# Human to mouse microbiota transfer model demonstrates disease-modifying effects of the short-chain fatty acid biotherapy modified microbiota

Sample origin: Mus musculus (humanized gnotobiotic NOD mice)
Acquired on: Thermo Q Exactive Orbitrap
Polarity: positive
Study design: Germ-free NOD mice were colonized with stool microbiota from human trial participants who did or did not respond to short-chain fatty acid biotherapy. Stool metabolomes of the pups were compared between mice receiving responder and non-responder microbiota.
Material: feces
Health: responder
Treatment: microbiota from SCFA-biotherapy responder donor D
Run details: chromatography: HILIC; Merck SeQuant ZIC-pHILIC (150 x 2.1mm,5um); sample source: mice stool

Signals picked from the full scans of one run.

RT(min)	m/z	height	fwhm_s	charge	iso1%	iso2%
12.65	132.0656	1.7e6	20	-	-	-
12.65	389.1669	1.4e6	22	-	-	-
12.65	339.1184	1.4e6	16	-	-	-
12.66	162.0554	4.2e6	17	-	-	-
12.66	362.1753	4.1e6	20	1	31	-
12.66	306.0811	3.3e6	15	-	-	-
12.66	252.0594	2.6e6	16	-	-	-
12.66	383.1541	2.2e6	17	-	-	-
12.66	322.1878	2.0e6	19	-	-	-
12.66	247.1653	1.8e6	22	-	-	-
12.66	229.1309	1.7e6	15	-	-	-
12.68	116.0584	6.1e6	11	-	-	-
12.68	200.0274	2.5e6	15	-	-	-
12.68	358.1359	2.3e6	19	-	-	-
12.68	383.2291	1.4e6	24	-	-	-
12.69	268.0928	5.0e6	42	-	-	-
12.69	173.0924	4.2e6	32	-	-	-
12.69	246.0375	2.7e6	16	-	-	-
12.69	295.1275	2.2e6	30	-	-	-
12.69	345.0792	1.3e6	18	-	-	-
12.69	217.1552	1.3e6	33	-	-	-
12.69	234.9182	1.2e6	66	-	-	-
12.71	196.0973	6.4e6	15	-	-	-
12.71	230.0776	5.6e6	17	-	-	-
12.71	138.0526	3.8e6	18	-	-	-
12.71	116.1038	3.8e6	9	-	-	-
12.71	354.0575	3.0e6	14	-	-	-
12.71	116.0392	2.2e6	9	-	-	-
12.71	476.3293	1.3e6	65	-	-	-
12.71	387.1764	1.2e6	30	-	-	-
12.71	308.1607	1.2e6	22	-	-	-
12.71	269.0401	1.2e6	19	-	-	-
12.72	247.0581	2.5e6	19	-	-	-
12.72	327.1582	2.2e6	17	-	-	-
12.72	195.1132	1.2e6	15	-	-	-
12.72	136.0620	1.1e6	23	-	-	-
12.74	333.0791	4.1e6	15	-	-	-
12.74	340.1870	2.3e6	17	-	-	-
12.74	357.1408	2.3e6	24	-	-	-
12.74	390.1876	1.7e6	16	-	-	-
12.74	172.0721	1.5e6	15	-	-	-
12.74	171.0960	1.3e6	15	-	-	-
12.75	289.1391	2.5e6	30	-	-	-
12.75	224.0922	2.4e6	15	-	-	-
12.75	125.0428	2.4e6	15	-	-	-
12.75	381.1653	1.8e6	34	-	-	-
12.75	379.1713	1.8e6	20	-	-	-
12.75	241.0820	1.2e6	45	-	-	-
12.77	189.0874	5.7e6	16	-	-	-
12.77	180.0871	3.8e6	15	-	-	-
12.77	299.1360	3.4e6	16	-	-	-
12.77	258.0862	3.3e6	13	-	-	-
12.77	259.0925	2.5e6	26	-	-	-
12.77	230.1026	2.1e6	25	-	-	-
12.77	186.1130	2.1e6	17	-	-	-
12.77	432.1720	1.5e6	17	-	-	-
12.78	245.0635	2.7e6	29	-	-	-
12.78	337.1622	2.5e6	16	-	-	-
12.78	366.1780	1.5e6	12	-	-	-
12.78	209.1395	1.4e6	14	-	-	-
12.78	376.0396	1.2e6	13	-	-	-
12.80	214.1189	3.0e6	18	-	-	-
12.80	175.0603	2.2e6	20	-	-	-
12.80	418.1965	1.3e6	20	-	-	-
12.80	390.1066	1.3e6	9	-	-	-
12.80	133.0497	1.3e6	13	-	-	-
12.80	116.1054	1.2e6	7	-	-	-
12.81	116.0861	4.8e6	5	-	-	-
12.81	257.1371	2.7e6	21	2	23	-
12.81	168.9464	2.0e6	67	-	-	-
12.81	278.0638	1.9e6	15	-	-	-
12.81	267.0977	1.8e6	18	-	-	-
12.81	159.0960	1.6e6	13	-	-	-
12.81	303.1551	1.4e6	21	-	-	-
12.81	193.0712	1.3e6	17	-	-	-
12.83	215.0531	6.1e6	18	-	-	-
12.83	143.0818	4.9e6	14	-	-	-
12.83	365.1737	4.4e6	12	-	-	-
12.83	245.1135	3.7e6	72	-	-	-
12.83	344.1938	3.6e6	21	-	-	-
12.83	210.0977	2.8e6	14	-	-	-
12.83	437.1273	2.3e6	16	-	-	-
12.83	465.2101	2.1e6	75	-	-	-
12.83	248.1494	1.4e6	15	-	-	-
12.83	176.6031	1.4e6	16	-	-	-
12.83	375.1762	1.3e6	26	-	-	-
12.83	344.1558	1.2e6	19	-	-	-
12.84	210.1129	2.9e6	18	-	-	-
12.84	298.1287	1.8e6	25	-	-	-
12.84	349.1606	1.2e6	15	-	-	-
12.86	260.1972	4.8e6	19	-	-	-
12.86	248.1246	2.5e6	21	-	-	-
12.86	240.1085	2.4e6	29	-	-	-
12.86	243.0976	1.9e6	20	-	-	-
12.86	282.1346	1.3e6	19	-	-	-
12.86	169.0281	1.2e6	10	-	-	-
12.87	160.1077	3.6e6	14	-	-	-
12.87	311.1603	2.3e6	21	-	-	-
12.87	329.0844	1.2e6	17	-	-	-
12.89	255.1458	2.6e6	12	-	-	-
12.89	256.1178	2.2e6	17	-	-	-
12.89	391.1871	2.2e6	19	-	-	-
12.89	226.0823	1.7e6	17	-	-	-
12.89	425.2402	1.4e6	15	-	-	-
12.90	174.0877	2.7e6	15	-	-	-
12.90	331.1136	1.4e6	23	-	-	-
12.90	328.1515	1.1e6	15	-	-	-
12.92	291.1385	1.1e6	41	-	-	-
12.93	206.1028	5.3e6	32	-	-	-
12.93	269.1131	3.8e6	21	-	-	-
12.93	349.1115	2.1e6	23	-	-	-
12.93	399.1875	1.5e6	25	-	-	-
12.93	234.1088	1.1e6	46	-	-	-
12.95	284.1249	4.5e6	22	1	13	-
12.95	281.6352	2.4e6	20	-	-	-
12.95	314.1712	1.8e6	16	-	-	-
12.95	321.1296	1.7e6	34	-	-	-
12.95	297.1191	1.6e6	21	-	-	-
12.95	240.0983	1.6e6	19	-	-	-
12.95	356.1569	1.1e6	16	-	-	-
12.96	129.1024	3.2e6	19	-	-	-
12.96	104.0707	2.6e6	15	-	-	-
12.96	347.1245	2.0e6	32	1	37	-
12.96	275.1365	1.9e6	21	-	-	-
12.96	184.0721	1.6e6	13	-	-	-
12.96	215.1031	1.4e6	45	-	-	-
12.96	261.1083	1.4e6	27	-	-	-
12.96	319.1627	1.2e6	21	-	-	-
12.96	346.1115	1.2e6	45	-	-	-
12.98	282.0702	1.1e6	20	-	-	-
12.99	350.0965	2.2e6	15	-	-	-
12.99	332.1941	1.6e6	15	-	-	-
12.99	325.1391	1.2e6	18	-	-	-
13.01	364.1993	6.2e6	18	1	22	-
13.01	411.2243	1.5e6	33	-	-	-
13.01	304.1024	1.5e6	40	-	-	-
13.01	406.1317	1.2e6	15	-	-	-
13.01	564.2141	1.2e6	23	-	-	-
13.01	516.1801	1.2e6	8	-	-	-
13.02	569.1693	2.0e6	15	-	-	-
13.04	330.1486	3.0e6	15	-	-	-
13.04	161.0925	2.5e6	16	-	-	-
13.04	208.1185	1.8e6	25	-	-	-
13.04	332.1464	1.3e6	19	-	-	-
13.04	162.0900	1.2e6	8	-	-	-
13.04	162.1266	1.1e6	11	-	-	-
13.05	260.1128	3.9e6	18	-	-	-
13.05	367.0281	2.8e6	15	-	-	-
13.05	218.1392	2.2e6	24	-	-	-
13.05	147.0443	1.7e6	15	-	-	-
13.07	260.0883	2.4e6	17	-	-	-
13.07	494.1983	2.2e6	15	1	37	-
13.07	226.0459	1.7e6	14	-	-	-
13.07	168.0638	1.7e6	15	-	-	-
13.07	400.2193	1.6e6	17	-	-	-
13.07	100.0758	1.4e6	18	-	-	-
13.07	147.0768	1.4e6	21	-	-	-
13.08	188.1035	4.3e6	25	-	-	-
13.08	288.1073	4.0e6	29	-	-	-
13.08	192.1090	3.8e6	15	-	-	-
13.08	144.1022	3.8e6	14	-	-	-
13.08	123.0443	3.5e6	15	-	-	-
13.08	277.1228	3.3e6	23	-	-	-
13.08	207.0769	3.1e6	14	-	-	-
13.08	324.0679	2.9e6	15	-	-	-
13.08	282.1196	2.1e6	27	-	-	-
13.08	204.0638	2.0e6	10	-	-	-
13.08	119.0494	2.0e6	15	-	-	-
13.08	340.0907	1.1e6	15	-	-	-
13.10	203.1032	4.1e6	21	-	-	-
13.10	308.1350	3.8e6	27	-	-	-
13.10	274.1757	2.5e6	14	-	-	-
13.10	330.1157	2.2e6	23	-	-	-
13.10	204.0983	1.8e6	19	-	-	-
13.10	298.1023	1.7e6	24	-	-	-
13.11	247.1293	5.3e6	52	-	-	-
13.11	347.1944	1.2e6	15	-	-	-
13.13	335.1351	2.3e6	29	-	-	-
13.13	282.1543	1.4e6	13	-	-	-
13.14	167.0344	1.2e6	15	-	-	-
13.16	216.0873	4.5e6	50	-	-	-
13.16	260.1496	1.9e6	15	-	-	-
13.18	244.0804	6.3e6	35	-	-	-
13.18	225.0375	3.5e6	16	-	-	-
13.18	188.0358	2.5e6	16	-	-	-
13.18	701.2109	1.4e6	15	-	-	-
13.19	314.1094	5.0e6	18	-	-	-
13.19	159.1132	1.5e6	11	-	-	-
13.21	408.1181	1.7e6	16	-	-	-
13.21	274.1890	1.7e6	16	-	-	-
13.21	188.0925	1.7e6	26	-	-	-
13.21	336.0919	1.5e6	19	-	-	-
13.21	259.1403	1.5e6	20	-	-	-
13.21	375.1989	1.3e6	19	-	-	-
13.22	274.0922	5.3e6	27	1	16	-
13.22	280.2124	1.2e6	25	-	-	-
13.24	287.1239	3.8e6	52	-	-	-
13.24	231.0979	2.7e6	75	-	-	-
13.24	244.1182	1.6e6	18	-	-	-
13.24	302.0870	1.5e6	25	-	-	-
13.24	340.1868	1.4e6	13	-	-	-
13.25	258.1091	5.1e6	21	-	-	-
13.25	201.0876	4.5e6	24	-	-	-
13.25	390.1068	1.6e6	21	-	-	-
13.25	313.1157	1.5e6	11	-	-	-
13.25	187.0719	1.4e6	41	-	-	-
13.25	180.0775	1.2e6	14	-	-	-
13.25	358.1360	1.1e6	28	-	-	-
13.27	267.1345	3.8e6	30	-	-	-
13.27	636.1227	2.4e6	16	1	27	-
13.27	172.0673	1.6e6	18	-	-	-
13.27	239.1507	1.5e6	16	-	-	-
13.27	206.1393	1.1e6	17	-	-	-
13.28	301.1026	2.1e6	20	-	-	-
13.28	394.1714	1.2e6	14	-	-	-
13.30	290.1504	2.1e6	13	-	-	-
13.31	194.1030	2.9e6	27	-	-	-
13.31	253.1552	2.7e6	17	-	-	-
13.31	197.0907	2.3e6	23	-	-	-
13.31	286.1762	1.2e6	18	-	-	-
13.33	329.1468	1.5e6	17	-	-	-
13.34	258.0974	2.7e6	63	-	-	-
13.34	321.1484	1.7e6	34	-	-	-
13.34	227.0645	1.5e6	18	-	-	-
13.34	246.1341	1.3e6	16	-	-	-
13.36	246.1089	5.9e6	18	1	8	-
13.36	256.0934	2.6e6	22	-	-	-
13.36	355.1625	1.2e6	19	-	-	-
13.37	292.1034	2.8e6	28	-	-	-
13.37	292.1527	1.7e6	21	-	-	-
13.39	246.1817	3.0e6	18	-	-	-
13.39	380.1820	2.0e6	21	-	-	-
13.39	319.1503	1.7e6	19	-	-	-
13.39	401.1673	1.5e6	31	-	-	-
13.40	277.1398	5.8e6	38	-	-	-
13.40	319.1004	5.1e6	47	1	17	-
13.40	401.2044	1.4e6	21	-	-	-
13.42	262.1404	5.9e6	16	1	13	-
13.42	192.1236	3.2e6	16	-	-	-
13.42	281.1117	2.1e6	20	-	-	-
13.42	233.0637	1.5e6	19	-	-	-
13.42	240.1233	1.4e6	19	-	-	-
13.42	366.0643	1.2e6	22	-	-	-
13.43	332.0956	5.1e6	21	-	-	-
13.43	402.1507	1.9e6	31	-	-	-
13.43	296.1350	1.2e6	49	-	-	-
13.46	314.1714	1.8e6	16	-	-	-
13.48	294.1448	1.4e6	18	-	-	-
13.50	314.1468	1.9e6	17	-	-	-
13.50	211.6059	1.8e6	18	-	-	-
13.50	375.1765	1.5e6	20	-	-	-
13.51	323.1830	5.9e6	25	-	-	-
13.51	436.2412	1.4e6	18	-	-	-
13.53	357.1657	1.7e6	16	-	-	-
13.53	442.2703	1.6e6	41	-	-	-
13.53	143.0818	1.4e6	15	-	-	-
13.54	370.1973	5.4e6	18	1	23	-
13.54	308.1201	2.5e6	13	-	-	-
13.54	351.1579	2.2e6	22	-	-	-
13.56	272.1610	2.7e6	15	-	-	-
13.56	331.1626	1.8e6	17	1	29	-
13.56	158.0928	1.5e6	16	-	-	-
13.56	326.1314	1.5e6	26	-	-	-
13.56	211.0584	1.3e6	24	-	-	-
13.57	296.1608	4.6e6	16	1	17	-
13.57	325.1759	3.7e6	16	-	-	-
13.57	273.1449	3.4e6	21	-	-	-
13.57	275.1607	3.3e6	19	-	-	-
13.57	240.1433	1.4e6	11	-	-	-
13.57	324.1881	1.3e6	27	-	-	-
13.57	391.1461	1.2e6	19	-	-	-
13.59	366.1857	5.0e6	17	1	24	-
13.59	346.1975	1.9e6	22	-	-	-
13.59	378.1759	1.4e6	28	-	-	-
13.60	364.1989	3.8e6	16	-	-	-
13.60	189.1240	3.1e6	21	-	-	-
13.60	217.0691	1.6e6	16	-	-	-
13.62	254.0776	4.6e6	27	-	-	-
13.62	407.1661	1.3e6	21	-	-	-
13.62	660.2787	1.2e6	26	2	95	-
13.63	243.1456	5.4e6	24	-	-	-
13.63	307.0994	2.0e6	27	-	-	-
13.63	168.1026	1.9e6	7	-	-	-
13.63	384.2131	1.8e6	17	-	-	-
13.63	416.1799	1.4e6	16	-	-	-
13.63	353.1452	1.4e6	18	-	-	-
13.65	212.0413	2.3e6	19	-	-	-
13.65	325.1012	1.4e6	19	-	-	-
13.68	271.1289	3.3e6	18	-	-	-
13.68	248.1245	2.3e6	15	-	-	-
13.68	231.1344	1.7e6	15	-	-	-
13.68	162.5999	1.4e6	12	-	-	-
13.68	359.1575	1.3e6	26	-	-	-
13.68	255.0836	1.2e6	47	-	-	-
13.69	284.1443	2.2e6	17	-	-	-
13.69	326.1711	1.7e6	19	-	-	-
13.69	304.1221	1.2e6	24	-	-	-
13.71	112.0395	3.1e6	18	-	-	-
13.71	341.1842	2.2e6	25	-	-	-
13.71	240.0983	2.1e6	23	-	-	-
13.71	276.1568	1.8e6	13	-	-	-
13.71	252.1447	1.6e6	15	-	-	-
13.71	168.0623	1.6e6	17	-	-	-
13.71	252.0975	1.4e6	23	-	-	-
13.71	145.0975	1.2e6	36	-	-	-
13.72	164.0923	4.1e6	22	-	-	-
13.72	169.0742	2.8e6	15	-	-	-
13.74	132.0658	6.2e6	15	-	-	-
13.74	135.0556	4.0e6	27	-	-	-
13.74	150.0765	2.4e6	18	-	-	-
13.74	95.0601	2.1e6	19	-	-	-
13.74	184.0722	2.1e6	19	-	-	-
13.74	114.0551	1.4e6	19	-	-	-
13.74	376.1719	1.2e6	26	-	-	-
13.74	226.1078	1.2e6	12	-	-	-
13.75	198.0766	3.3e6	14	-	-	-
13.75	122.0238	2.7e6	26	-	-	-
13.75	360.0705	1.9e6	22	-	-	-
13.75	314.1090	1.7e6	20	-	-	-
13.77	274.1041	4.4e6	40	1	12	-
13.77	218.1140	1.9e6	18	-	-	-
13.77	294.1813	1.7e6	15	-	-	-
13.77	433.2052	1.3e6	16	-	-	-
13.78	458.1880	1.3e6	19	-	-	-
13.78	210.0402	1.2e6	17	-	-	-
13.80	214.0716	6.3e6	31	-	-	-
13.80	90.0550	3.6e6	5	-	-	-
13.80	264.0718	3.4e6	22	-	-	-
13.80	277.1036	1.7e6	44	-	-	-
13.80	300.1675	1.5e6	17	-	-	-
13.81	286.0539	3.9e6	20	-	-	-
13.81	187.1083	3.3e6	19	-	-	-
13.81	288.1212	2.5e6	22	-	-	-
13.81	141.0378	1.8e6	25	-	-	-
13.81	383.1205	1.5e6	17	-	-	-
13.81	217.1066	1.4e6	15	-	-	-
13.81	138.0553	1.3e6	20	-	-	-
13.85	344.1557	1.2e6	44	-	-	-
13.86	340.1506	1.1e6	13	-	-	-
13.86	351.2280	1.1e6	26	-	-	-
13.88	192.0871	3.1e6	16	-	-	-
13.88	283.1646	2.3e6	30	-	-	-
13.88	173.0926	2.2e6	17	-	-	-
13.88	257.1249	2.1e6	15	-	-	-
13.89	294.1062	2.6e6	15	-	-	-
13.89	697.2770	1.3e6	15	-	-	-
13.89	326.1458	1.1e6	13	-	-	-
13.91	316.1504	5.8e6	17	-	-	-
13.91	322.1766	5.1e6	16	-	-	-
13.91	230.1130	4.4e6	15	-	-	-
13.91	148.0971	3.8e6	15	-	-	-
13.91	362.1380	1.8e6	12	-	-	-
13.91	403.1952	1.6e6	16	-	-	-
13.91	352.1724	1.4e6	16	-	-	-
13.92	132.1022	5.4e6	16	-	-	-
13.92	227.1396	2.9e6	19	-	-	-
13.92	178.1080	2.0e6	14	-	-	-
13.92	308.1547	1.7e6	15	-	-	-
13.94	313.1761	2.7e6	18	-	-	-
13.95	417.1984	3.0e6	26	-	-	-
13.95	274.1881	2.5e6	17	-	-	-
13.95	205.0690	1.9e6	17	-	-	-
13.95	329.1311	1.9e6	15	-	-	-
13.95	312.1557	1.2e6	21	-	-	-
13.97	288.1070	3.3e6	48	-	-	-
13.97	226.0826	2.0e6	16	-	-	-
13.97	191.1033	1.3e6	17	-	-	-
13.98	229.0823	1.5e6	14	-	-	-
14.00	373.1728	3.3e6	35	1	19	-
14.01	349.1611	1.2e6	18	-	-	-
14.03	416.2144	3.6e6	20	1	11	-
14.03	208.6113	2.4e6	17	-	-	-
14.04	250.1292	4.1e6	26	-	-	-
14.04	258.1333	2.2e6	30	-	-	-
14.04	218.1027	1.9e6	22	-	-	-
14.04	86.0602	1.6e6	17	-	-	-
14.04	460.2044	1.2e6	22	-	-	-
14.04	387.1880	1.1e6	40	-	-	-
14.06	162.1129	2.0e6	16	-	-	-
14.07	178.0715	2.6e6	19	-	-	-
14.07	261.1448	2.4e6	23	-	-	-
14.07	188.1035	1.5e6	37	-	-	-
14.07	286.1490	1.3e6	15	-	-	-
14.07	292.1667	1.3e6	10	-	-	-
14.09	192.0661	6.0e6	25	-	-	-
14.09	341.1024	1.3e6	19	-	-	-
14.09	319.1632	1.2e6	15	-	-	-
14.09	284.1603	1.1e6	16	-	-	-
14.10	238.0716	4.8e6	26	-	-	-
14.10	390.2008	1.5e6	17	-	-	-
14.10	314.1237	1.3e6	15	-	-	-
14.12	209.0927	4.2e6	15	-	-	-
14.12	246.1817	2.6e6	18	-	-	-
14.12	245.0757	1.6e6	18	-	-	-
14.12	250.0928	1.3e6	31	-	-	-
14.13	278.0640	2.8e6	25	-	-	-
14.13	246.1090	2.5e6	24	-	-	-
14.13	232.0822	2.3e6	68	-	-	-
14.13	189.0876	1.9e6	19	-	-	-
14.15	224.1134	6.0e6	30	-	-	-
